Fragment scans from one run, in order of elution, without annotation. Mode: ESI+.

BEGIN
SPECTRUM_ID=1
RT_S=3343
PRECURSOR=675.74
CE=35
m/e                relative abundance
349.10             17.7
389.14             19.3
424.37             31.6
459.36             20.7
487.67             18.3
497.13             14.3
541.33             27.6
628.26             27.7
631.35             26.2
635.01             57.9
651.43             35.1
652.60             23.0
657.11             100.0
675.66             17.9
END

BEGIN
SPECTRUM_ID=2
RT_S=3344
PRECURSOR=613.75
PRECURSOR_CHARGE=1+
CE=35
m/e                relative abundance
307.36             100.0
346.11             21.6
349.37             48.3
397.46             76.5
415.22             42.0
427.42             27.1
455.11             85.7
491.32             20.4
544.35             22.6
567.45             21.2
569.52             39.3
595.17             36.5
596.21             67.1
604.41             44.8
END

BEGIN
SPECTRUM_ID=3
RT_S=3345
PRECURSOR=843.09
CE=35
m/e                relative abundance
356.20             55.3
358.53             25.7
496.51             23.7
753.07             51.4
797.62             100.0
814.13             48.5
817.12             30.2
END

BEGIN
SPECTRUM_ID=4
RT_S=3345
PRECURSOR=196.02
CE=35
m/e                relative abundance
94.88              4.7
133.03             4.8
134.01             8.7
138.01             13.8
139.00             49.2
151.94             12.0
154.84             100.0
169.93             4.5
175.34             25.7
178.03             29.1
178.97             5.7
END

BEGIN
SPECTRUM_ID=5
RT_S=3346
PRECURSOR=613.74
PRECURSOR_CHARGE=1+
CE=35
m/e                relative abundance
191.07             48.1
279.46             30.7
307.37             71.6
453.16             36.5
455.15             30.1
466.35             36.2
473.20             43.9
518.67             51.3
565.21             84.9
567.89             66.7
577.99             32.8
595.33             100.0
596.07             56.5
604.85             50.3
END

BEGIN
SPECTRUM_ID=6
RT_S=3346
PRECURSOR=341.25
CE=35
m/e                relative abundance
121.04             4.3
247.22             10.5
283.12             6.2
300.13             5.2
305.12             6.9
323.29             100.0
END

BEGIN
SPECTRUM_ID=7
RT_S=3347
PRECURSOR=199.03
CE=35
m/e                relative abundance
68.79              49.6
80.93              39.3
82.87              70.8
92.92              26.0
94.98              37.2
96.93              70.8
99.96              33.8
106.94             38.5
110.81             43.8
114.06             30.6
120.98             39.4
128.04             25.3
157.88             100.0
180.99             42.9
END

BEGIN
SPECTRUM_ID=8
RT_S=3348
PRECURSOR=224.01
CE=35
m/e                relative abundance
182.89             100.0
200.77             6.5
206.08             4.6
207.13             4.6
208.05             11.2
END

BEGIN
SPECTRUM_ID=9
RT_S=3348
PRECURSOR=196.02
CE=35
m/e                relative abundance
90.03              5.3
134.08             5.2
135.30             6.3
138.10             27.0
139.00             41.2
154.26             13.9
154.92             100.0
168.14             13.0
175.38             22.7
178.07             21.0
184.05             12.3
END

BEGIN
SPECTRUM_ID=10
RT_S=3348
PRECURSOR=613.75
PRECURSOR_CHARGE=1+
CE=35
m/e                relative abundance
307.49             42.1
350.57             31.7
397.23             68.4
404.22             48.6
415.18             58.8
497.62             61.5
524.86             78.8
526.51             30.2
554.37             100.0
569.18             32.8
572.64             82.9
595.47             55.0
603.65             40.0
613.61             42.1
END

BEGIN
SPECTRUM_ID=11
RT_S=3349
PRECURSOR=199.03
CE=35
m/e                relative abundance
68.89              57.9
80.86              49.1
82.92              100.0
92.84              42.3
94.99              49.5
96.89              81.6
99.95              29.7
106.96             71.6
110.95             55.9
113.98             32.6
120.96             47.2
127.99             30.3
157.94             97.4
181.03             39.8
END

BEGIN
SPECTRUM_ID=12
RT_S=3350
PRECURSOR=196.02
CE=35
m/e                relative abundance
110.03             6.3
133.92             5.9
138.09             12.4
138.99             19.2
139.91             4.7
154.80             100.0
161.04             5.1
167.99             10.0
172.92             4.5
175.28             17.2
178.06             13.5
179.06             7.5
181.13             5.7
184.21             13.2
END

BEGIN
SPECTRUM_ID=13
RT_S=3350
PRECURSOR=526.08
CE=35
m/e                relative abundance
205.08             41.5
234.12             73.2
283.03             42.6
309.11             81.1
327.17             40.2
366.58             56.8
367.25             94.2
377.25             49.4
464.53             28.8
467.30             75.9
477.39             49.6
507.59             67.2
508.47             75.5
509.17             100.0
END

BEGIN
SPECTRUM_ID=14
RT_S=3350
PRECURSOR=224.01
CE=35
m/e                relative abundance
182.87             100.0
200.68             4.9
206.12             4.1
207.07             5.8
207.97             10.3
END

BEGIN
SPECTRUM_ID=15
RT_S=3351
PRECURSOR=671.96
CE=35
m/e                relative abundance
245.02             22.6
293.26             34.5
334.17             29.1
335.76             32.5
370.96             39.5
415.53             26.0
455.53             42.9
472.90             90.0
516.71             90.1
550.82             21.1
567.52             48.3
634.67             35.8
636.20             76.6
653.15             100.0
END

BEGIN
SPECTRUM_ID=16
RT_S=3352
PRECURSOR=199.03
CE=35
m/e                relative abundance
68.90              35.5
80.95              38.8
82.94              79.3
92.94              31.5
94.92              49.7
96.96              70.8
100.03             30.5
107.01             39.5
110.95             48.8
120.97             36.1
128.01             22.8
157.86             100.0
163.05             33.3
181.02             46.1
END

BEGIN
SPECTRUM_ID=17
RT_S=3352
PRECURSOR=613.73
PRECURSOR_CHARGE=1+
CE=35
m/e                relative abundance
249.08             12.4
305.37             16.7
306.21             30.2
307.43             100.0
308.24             36.3
349.49             26.9
357.09             22.3
455.22             30.1
485.18             14.5
549.77             14.2
569.84             28.4
584.96             14.2
594.39             14.2
596.50             18.6
END

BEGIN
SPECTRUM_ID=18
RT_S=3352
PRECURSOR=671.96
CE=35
m/e                relative abundance
220.82             36.0
222.92             24.3
244.94             24.6
300.61             32.5
365.53             38.0
415.18             46.0
473.24             74.9
513.32             42.2
519.23             59.0
531.00             28.8
578.16             79.4
584.76             22.7
635.75             49.4
653.93             100.0
END

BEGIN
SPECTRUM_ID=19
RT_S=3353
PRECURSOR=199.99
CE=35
m/e                relative abundance
82.97              4.7
158.79             100.0
181.88             7.3
END

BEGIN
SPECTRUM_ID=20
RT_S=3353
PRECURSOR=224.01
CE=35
m/e                relative abundance
182.80             100.0
200.75             6.0
207.13             5.6
208.09             8.0
END

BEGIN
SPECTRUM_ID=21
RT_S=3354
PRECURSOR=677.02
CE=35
m/e                relative abundance
209.22             26.9
219.86             17.6
350.04             23.8
421.27             10.9
456.23             16.8
489.83             10.7
522.16             12.7
527.58             40.5
564.42             17.8
570.72             21.0
634.17             22.8
648.42             15.3
658.56             100.0
677.17             10.1
END

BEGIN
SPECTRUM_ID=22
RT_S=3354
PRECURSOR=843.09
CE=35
m/e                relative abundance
327.24             13.5
363.30             31.8
367.33             16.9
451.28             13.5
453.47             74.8
549.43             14.6
681.63             30.9
734.93             99.8
784.31             14.6
804.92             14.6
824.11             36.8
825.04             48.2
825.73             53.8
830.63             100.0
END

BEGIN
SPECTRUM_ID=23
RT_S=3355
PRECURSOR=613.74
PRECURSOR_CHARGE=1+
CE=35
m/e                relative abundance
307.38             40.5
349.49             34.2
358.28             23.3
407.30             23.1
414.69             16.4
415.47             28.2
473.17             34.1
547.63             17.7
567.53             55.0
568.41             56.6
569.27             33.1
591.95             16.2
595.18             56.1
596.06             100.0
END

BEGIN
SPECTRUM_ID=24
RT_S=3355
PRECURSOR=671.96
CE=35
m/e                relative abundance
239.13             39.9
309.26             50.9
313.29             34.7
361.52             34.1
395.94             60.3
417.28             36.5
442.42             51.8
455.16             76.1
463.11             54.0
495.97             39.1
614.99             34.6
639.87             100.0
653.40             49.6
654.23             75.2
END

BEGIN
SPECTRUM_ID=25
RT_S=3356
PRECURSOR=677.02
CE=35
m/e                relative abundance
322.42             27.3
365.34             30.6
369.46             30.6
399.37             28.1
444.33             63.5
536.87             26.0
547.49             26.3
568.06             34.6
601.42             78.2
612.61             63.1
646.76             100.0
658.35             51.2
658.98             40.1
659.99             47.0
END

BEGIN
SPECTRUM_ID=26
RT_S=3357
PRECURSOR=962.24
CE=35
m/e                relative abundance
745.71             69.7
753.84             100.0
780.35             78.2
819.43             62.8
920.49             91.1
END

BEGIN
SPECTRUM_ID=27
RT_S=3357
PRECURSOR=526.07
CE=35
m/e                relative abundance
281.10             12.0
309.20             11.5
328.20             17.2
355.46             17.4
367.06             54.4
385.21             42.7
406.32             14.8
447.14             12.6
451.97             13.7
482.52             13.0
499.12             36.7
507.33             39.0
508.33             100.0
509.24             27.8
END

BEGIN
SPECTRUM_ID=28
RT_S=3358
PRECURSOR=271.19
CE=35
m/e                relative abundance
147.02             10.4
157.05             4.1
197.01             5.1
211.19             8.8
229.12             11.3
235.01             5.6
253.15             100.0
271.15             5.2
END

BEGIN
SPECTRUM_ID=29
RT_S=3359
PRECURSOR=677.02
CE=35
m/e                relative abundance
231.34             21.3
266.92             31.1
395.26             18.2
420.99             20.0
462.28             35.7
538.11             17.8
561.73             71.4
573.41             46.6
600.90             100.0
610.34             40.3
615.01             30.5
658.67             91.9
659.29             32.5
663.67             26.2
END

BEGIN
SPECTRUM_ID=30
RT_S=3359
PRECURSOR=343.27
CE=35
m/e                relative abundance
307.07             4.3
325.22             100.0
END

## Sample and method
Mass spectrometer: LTQ-FT (Thermo Fisher Scientific)
Sample: a blank or control run
Data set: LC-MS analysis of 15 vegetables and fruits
